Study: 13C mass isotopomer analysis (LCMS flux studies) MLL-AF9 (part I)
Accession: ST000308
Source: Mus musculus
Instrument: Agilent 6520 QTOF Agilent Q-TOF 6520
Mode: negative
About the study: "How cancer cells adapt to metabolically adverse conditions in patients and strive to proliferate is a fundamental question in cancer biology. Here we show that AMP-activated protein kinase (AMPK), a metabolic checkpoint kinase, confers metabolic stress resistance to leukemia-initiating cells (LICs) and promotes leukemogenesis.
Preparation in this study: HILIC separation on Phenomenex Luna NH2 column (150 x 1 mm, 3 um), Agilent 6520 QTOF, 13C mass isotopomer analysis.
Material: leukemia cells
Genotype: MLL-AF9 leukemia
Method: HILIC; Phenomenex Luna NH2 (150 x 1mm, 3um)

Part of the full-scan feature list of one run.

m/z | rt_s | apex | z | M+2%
607.797 | 965 | 2.8e3 | - | -
331.100 | 965 | 2.4e3 | - | -
559.276 | 965 | 2.0e3 | - | -
823.386 | 965 | 1.4e3 | 3 | -
277.930 | 965 | 1.2e3 | - | -
845.368 | 965 | 1.2e3 | - | -
140.916 | 966 | 3.0e3 | - | -
559.281 | 966 | 1.8e3 | - | -
608.550 | 966 | 1.8e3 | - | -
590.083 | 966 | 1.4e3 | - | -
233.922 | 966 | 1.2e3 | - | -
210.931 | 967 | 3.1e3 | - | -
329.923 | 967 | 3.0e3 | - | -
588.075 | 967 | 2.6e3 | - | -
311.910 | 967 | 2.0e3 | - | -
422.172 | 967 | 2.0e3 | - | -
545.273 | 967 | 1.8e3 | - | -
399.050 | 967 | 1.7e3 | - | -
270.940 | 967 | 1.7e3 | - | -
248.043 | 967 | 1.4e3 | - | -
276.050 | 967 | 1.3e3 | - | -
440.869 | 967 | 1.3e3 | - | -
326.038 | 967 | 1.1e3 | - | -
388.130 | 968 | 2.7e3 | - | -
513.293 | 968 | 2.0e3 | - | -
358.155 | 968 | 1.7e3 | - | -
816.381 | 968 | 1.7e3 | 1 | -
434.892 | 968 | 1.5e3 | - | -
288.066 | 968 | 1.4e3 | - | -
527.276 | 968 | 1.4e3 | - | -
177.026 | 968 | 1.3e3 | - | -
235.182 | 968 | 1.2e3 | - | -
318.072 | 968 | 1.1e3 | - | -
606.076 | 969 | 3.4e3 | - | -
608.299 | 969 | 2.4e3 | - | -
329.092 | 969 | 2.3e3 | - | -
531.266 | 969 | 2.0e3 | - | -
390.129 | 969 | 1.5e3 | - | -
529.286 | 970 | 2.1e3 | - | -
327.034 | 970 | 2.1e3 | - | -
162.839 | 970 | 1.4e3 | - | -
159.843 | 970 | 1.4e3 | - | -
505.265 | 970 | 1.2e3 | - | -
417.187 | 970 | 1.1e3 | - | -
347.087 | 971 | 1.8e3 | - | -
415.176 | 971 | 1.5e3 | - | -
276.045 | 971 | 1.3e3 | - | -
401.192 | 971 | 1.3e3 | - | -
346.063 | 972 | 2.3e3 | - | -
207.068 | 972 | 1.6e3 | - | -
210.967 | 972 | 1.5e3 | - | -
422.108 | 972 | 1.5e3 | - | -
465.152 | 972 | 1.3e3 | - | -
458.217 | 973 | 1.6e3 | - | -
502.251 | 973 | 1.4e3 | - | -
271.156 | 974 | 2.5e3 | - | -
635.245 | 974 | 1.9e3 | - | -
475.186 | 974 | 1.8e3 | - | -
401.196 | 974 | 1.3e3 | - | -
519.263 | 974 | 1.3e3 | - | -
635.348 | 974 | 1.1e3 | - | -
314.903 | 975 | 3.9e3 | - | -
136.934 | 975 | 1.8e3 | - | -
272.090 | 975 | 1.6e3 | - | -
633.125 | 975 | 1.5e3 | 1 | -
374.141 | 975 | 1.3e3 | - | -
234.924 | 975 | 1.2e3 | - | -
663.348 | 975 | 1.2e3 | - | -
285.098 | 975 | 1.2e3 | - | -
543.278 | 975 | 1.1e3 | - | -
325.030 | 976 | 4.5e3 | - | -
274.052 | 976 | 2.6e3 | - | -
304.062 | 976 | 1.6e3 | - | -
330.079 | 976 | 1.6e3 | - | -
275.931 | 976 | 1.4e3 | - | -
474.225 | 976 | 1.2e3 | - | -
272.087 | 977 | 1.7e3 | - | -
465.163 | 977 | 1.3e3 | - | -
276.050 | 977 | 1.2e3 | - | -
207.069 | 979 | 2.1e3 | - | -
560.257 | 979 | 1.6e3 | - | -
307.077 | 980 | 2.9e3 | - | -
308.075 | 980 | 1.6e3 | - | -
288.944 | 981 | 1.3e3 | - | -
1157.483 | 981 | 1.1e3 | - | -
558.062 | 982 | 2.1e3 | 1 | -
338.888 | 982 | 2.0e3 | 1 | 25
346.060 | 982 | 1.5e3 | - | -
314.892 | 983 | 3.5e3 | - | -
278.924 | 983 | 1.6e3 | - | -
313.900 | 983 | 1.4e3 | - | -
235.912 | 983 | 1.2e3 | - | -
236.904 | 984 | 4.1e3 | - | -
176.937 | 984 | 3.3e3 | - | -
294.881 | 984 | 2.7e3 | - | -
291.085 | 984 | 2.2e3 | - | -
96.969 | 984 | 2.0e3 | - | -
390.861 | 984 | 1.2e3 | - | -
216.925 | 985 | 2.7e3 | - | -
296.871 | 985 | 2.0e3 | - | -
